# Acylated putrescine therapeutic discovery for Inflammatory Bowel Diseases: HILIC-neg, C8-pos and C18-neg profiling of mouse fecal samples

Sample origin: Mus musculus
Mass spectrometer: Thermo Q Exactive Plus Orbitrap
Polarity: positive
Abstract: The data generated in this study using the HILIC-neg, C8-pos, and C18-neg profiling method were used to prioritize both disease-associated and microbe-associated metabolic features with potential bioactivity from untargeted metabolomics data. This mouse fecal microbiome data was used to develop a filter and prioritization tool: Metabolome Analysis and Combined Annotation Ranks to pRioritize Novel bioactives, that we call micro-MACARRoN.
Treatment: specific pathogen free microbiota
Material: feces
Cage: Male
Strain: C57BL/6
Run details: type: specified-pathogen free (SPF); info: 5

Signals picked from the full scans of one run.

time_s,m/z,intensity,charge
21,449.153,7.6e5,1
31,237.074,7.1e5,-
34,701.210,5.3e5,1
34,348.126,3.9e5,1
34,252.045,6.9e5,1
34,585.142,9.1e5,1
34,319.149,5.4e5,1
35,346.089,2.1e6,-
35,276.084,8.2e5,-
35,301.150,1.3e6,1
35,303.154,6.9e5,1
35,333.165,4.8e5,1
35,254.113,3.9e5,-
35,564.213,8.1e5,1
35,527.158,4.3e5,-
35,287.116,4.1e5,-
36,356.217,2.0e6,1
36,432.171,2.0e6,1
36,569.168,1.2e6,1
36,280.091,1.0e6,-
36,258.110,9.2e5,-
36,522.202,7.0e5,-
36,237.134,6.3e5,-
36,488.140,6.2e5,-
36,422.105,6.1e5,-
36,242.100,6.1e5,-
36,299.120,5.8e5,-
36,332.131,4.5e5,-
36,282.048,4.4e5,-
36,234.098,3.9e5,-
36,378.176,3.7e5,-
36,331.152,3.6e5,-
36,243.134,2.0e6,-
36,427.135,6.8e5,-
36,327.116,5.6e5,-
36,360.149,4.9e5,-
36,266.095,4.8e5,-
36,301.142,4.1e5,-
36,300.129,1.9e6,1
36,383.115,1.2e6,-
36,266.074,9.0e5,-
36,314.120,6.7e5,-
36,378.200,5.3e5,-
36,406.132,1.7e6,-
36,327.095,8.4e5,-
36,250.080,6.8e5,-
36,271.165,6.8e5,-
36,371.181,4.6e5,-
36,257.149,4.4e5,-
36,329.170,4.2e5,-
37,393.168,8.2e5,1
37,424.142,5.9e5,-
37,248.149,4.7e5,-
37,230.186,6.9e5,-
37,246.133,6.2e5,-
37,282.181,5.6e5,-
37,494.177,4.7e5,-
37,280.202,4.2e5,-
37,245.160,4.0e5,-
37,359.180,3.5e5,-
37,267.134,1.7e6,1
37,269.149,1.5e6,-
37,289.139,1.3e6,-
37,354.154,1.2e6,1
37,225.123,1.2e6,1
37,253.154,1.2e6,-
37,333.144,9.2e5,1
37,299.160,8.5e5,-
37,465.170,7.7e5,-
37,313.175,7.6e5,-
37,283.165,7.6e5,-
37,294.181,7.5e5,-
37,347.094,7.5e5,-
37,273.144,7.1e5,-
37,428.149,5.7e5,-
37,447.158,5.4e5,-
37,312.104,5.3e5,-
37,254.186,5.2e5,-
37,304.165,5.1e5,-
37,284.149,4.4e5,-
37,241.154,4.0e5,-
37,314.159,4.0e5,-
37,280.165,4.0e5,-
37,296.149,3.8e5,-
37,340.223,3.8e5,-
37,396.212,3.8e5,-
37,247.079,3.7e5,-
37,245.149,3.7e5,-
37,256.118,3.5e5,-
37,284.197,1.6e6,-
37,398.228,1.5e6,1
37,240.123,1.4e6,-
37,266.186,1.3e6,1
37,271.140,1.2e6,1
37,317.149,1.2e6,1
37,287.142,1.2e6,1
37,277.089,1.1e6,-
37,365.105,8.7e5,-
37,337.176,7.8e5,1
37,368.218,7.7e5,1
